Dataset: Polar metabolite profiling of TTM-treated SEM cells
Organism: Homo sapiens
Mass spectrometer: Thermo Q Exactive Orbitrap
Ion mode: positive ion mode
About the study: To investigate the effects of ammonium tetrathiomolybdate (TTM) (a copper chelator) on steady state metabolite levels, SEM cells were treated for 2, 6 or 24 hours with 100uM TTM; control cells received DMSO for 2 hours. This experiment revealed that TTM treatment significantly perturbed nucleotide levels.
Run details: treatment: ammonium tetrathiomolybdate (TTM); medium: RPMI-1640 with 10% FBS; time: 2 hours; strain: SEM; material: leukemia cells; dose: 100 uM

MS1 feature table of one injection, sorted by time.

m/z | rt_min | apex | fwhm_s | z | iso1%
194.082 | 3.92 | 1.4e5 | 23 | - | -
100.076 | 3.92 | 1.3e5 | 26 | - | -
394.354 | 3.92 | 1.3e5 | 13 | - | -
175.054 | 3.92 | 1.1e5 | 7 | - | -
226.160 | 3.92 | 1.1e5 | 16 | - | -
230.066 | 3.94 | 2.4e5 | 40 | - | -
365.208 | 3.94 | 1.2e5 | 18 | - | -
228.098 | 3.96 | 2.4e5 | 44 | - | -
241.100 | 3.96 | 2.3e5 | 22 | - | -
774.602 | 3.96 | 1.5e5 | 17 | - | -
108.045 | 3.96 | 1.2e5 | 16 | - | -
113.067 | 3.98 | 2.4e5 | 23 | - | -
302.088 | 3.98 | 1.4e5 | 14 | - | -
190.050 | 3.98 | 1.3e5 | 10 | - | -
143.093 | 4.00 | 2.1e5 | 17 | - | -
667.029 | 4.00 | 1.7e5 | 20 | - | -
94.053 | 4.00 | 1.5e5 | 13 | - | -
384.296 | 4.00 | 9.2e4 | 18 | - | -
168.114 | 4.01 | 3.2e5 | 31 | - | -
772.585 | 4.01 | 1.3e5 | 11 | - | -
109.102 | 4.01 | 1.3e5 | 63 | - | -
394.290 | 4.01 | 1.3e5 | 8 | - | -
170.118 | 4.01 | 1.2e5 | 13 | - | -
313.177 | 4.01 | 1.1e5 | 18 | - | -
90.092 | 4.01 | 9.7e4 | 5 | - | -
220.082 | 4.03 | 6.2e5 | 20 | - | -
869.947 | 4.03 | 4.6e5 | 91 | - | -
238.092 | 4.03 | 1.8e5 | 15 | - | -
224.092 | 4.03 | 1.8e5 | 40 | - | -
140.035 | 4.03 | 1.5e5 | 17 | - | -
154.045 | 4.03 | 1.4e5 | 33 | - | -
223.072 | 4.03 | 1.3e5 | 22 | - | -
216.101 | 4.03 | 1.1e5 | 9 | - | -
719.579 | 4.03 | 1.0e5 | 11 | - | -
269.175 | 4.03 | 1.0e5 | 14 | - | -
176.092 | 4.05 | 8.2e5 | 29 | - | -
221.060 | 4.05 | 2.7e5 | 13 | - | -
259.045 | 4.05 | 2.7e5 | 25 | - | -
214.119 | 4.05 | 2.2e5 | 38 | - | -
80.050 | 4.05 | 1.7e5 | 34 | - | -
